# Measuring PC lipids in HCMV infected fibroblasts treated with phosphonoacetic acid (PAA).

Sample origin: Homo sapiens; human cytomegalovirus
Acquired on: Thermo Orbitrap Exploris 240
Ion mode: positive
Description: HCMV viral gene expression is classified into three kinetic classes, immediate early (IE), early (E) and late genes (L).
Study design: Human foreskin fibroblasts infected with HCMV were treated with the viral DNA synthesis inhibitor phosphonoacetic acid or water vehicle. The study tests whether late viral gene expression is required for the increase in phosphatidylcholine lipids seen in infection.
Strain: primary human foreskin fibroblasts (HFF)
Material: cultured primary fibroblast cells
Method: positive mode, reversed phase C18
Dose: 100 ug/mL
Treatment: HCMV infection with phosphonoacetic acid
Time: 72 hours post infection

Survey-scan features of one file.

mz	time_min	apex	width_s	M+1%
677.538	26.81	1.6e5	9	-
428.337	26.81	1.4e5	6	-
672.525	26.81	1.3e5	14	-
776.473	26.81	1.3e5	14	-
424.363	26.81	1.1e5	13	-
508.400	26.81	9.2e4	7	-
519.334	26.81	8.4e4	12	-
394.353	26.81	8.3e4	12	-
468.389	26.83	2.1e5	19	-
820.499	26.83	1.9e5	16	44
497.279	26.83	1.2e5	10	-
238.167	26.83	7.7e4	6	-
654.313	26.83	7.7e4	13	-
220.178	26.83	7.4e4	26	-
269.138	26.83	6.5e4	16	-
251.047	26.84	2.5e5	19	-
535.374	26.84	1.0e5	11	-
612.182	26.84	7.8e4	7	-
206.190	26.84	7.2e4	12	-
497.381	26.84	6.5e4	7	-
430.389	26.86	2.2e5	13	43
228.232	26.86	2.0e5	27	-
560.871	26.86	1.9e5	35	-
732.447	26.86	1.1e5	15	-
343.211	26.86	1.0e5	21	-
217.107	26.86	9.2e4	15	-
236.173	26.86	8.6e4	28	-
482.405	26.88	3.7e5	17	32
438.379	26.88	2.9e5	13	33
371.101	26.88	1.3e5	22	-
297.219	26.88	9.6e4	26	-
702.457	26.88	9.4e4	8	-
540.447	26.89	2.3e5	18	39
686.201	26.89	2.2e5	14	-
765.578	26.89	1.4e5	28	-
675.147	26.89	1.2e5	12	-
356.352	26.89	1.1e5	12	-
289.210	26.89	8.7e4	27	-
447.347	26.89	7.3e4	6	-
628.499	26.91	1.9e5	13	-
